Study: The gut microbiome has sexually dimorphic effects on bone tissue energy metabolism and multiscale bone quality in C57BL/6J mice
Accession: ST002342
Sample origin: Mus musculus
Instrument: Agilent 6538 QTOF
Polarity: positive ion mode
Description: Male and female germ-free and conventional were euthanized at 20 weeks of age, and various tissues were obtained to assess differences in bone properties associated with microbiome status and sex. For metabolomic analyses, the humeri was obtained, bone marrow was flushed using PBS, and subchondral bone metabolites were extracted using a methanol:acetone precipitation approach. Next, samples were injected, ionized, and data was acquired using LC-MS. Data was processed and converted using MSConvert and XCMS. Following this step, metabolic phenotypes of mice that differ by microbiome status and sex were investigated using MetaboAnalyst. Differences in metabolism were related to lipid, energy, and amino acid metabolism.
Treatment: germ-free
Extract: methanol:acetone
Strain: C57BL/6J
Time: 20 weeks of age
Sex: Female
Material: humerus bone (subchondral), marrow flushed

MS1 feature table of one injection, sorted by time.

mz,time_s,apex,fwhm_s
126.961,1240,1.7e3,18
128.069,1240,1.5e3,11
226.901,1240,1.2e3,8
130.982,1241,2.2e3,20
145.925,1241,2.1e3,151
381.291,1241,1.8e3,98
204.884,1241,1.5e3,25
105.940,1243,1.4e3,20
152.901,1243,1.4e3,26
217.103,1244,3.9e3,22
114.955,1244,3.5e3,11
347.125,1244,1.2e3,15
102.951,1245,2.2e3,49
201.883,1245,1.5e3,27
243.936,1245,1.1e3,22
153.000,1247,1.6e3,68
190.927,1247,1.2e3,8
158.972,1248,2.9e3,49
137.962,1250,2.5e3,48
269.129,1250,1.2e3,18
140.981,1250,1.0e3,8
120.968,1251,4.8e3,15
116.928,1251,3.6e3,95
111.943,1251,1.7e3,19
231.900,1251,1.5e3,14
116.947,1251,1.5e3,8
138.961,1251,1.2e3,29
244.915,1252,2.2e3,60
110.974,1252,1.7e3,27
266.954,1252,1.5e3,8
110.067,1252,1.4e3,29
208.906,1252,1.0e3,15
123.962,1254,5.0e3,30
150.912,1255,1.5e3,41
220.932,1255,1.3e3,40
176.926,1256,5.4e3,161
158.976,1256,3.3e3,11
114.985,1256,1.4e3,10
176.954,1256,9.6e2,18
100.074,1258,1.4e3,33
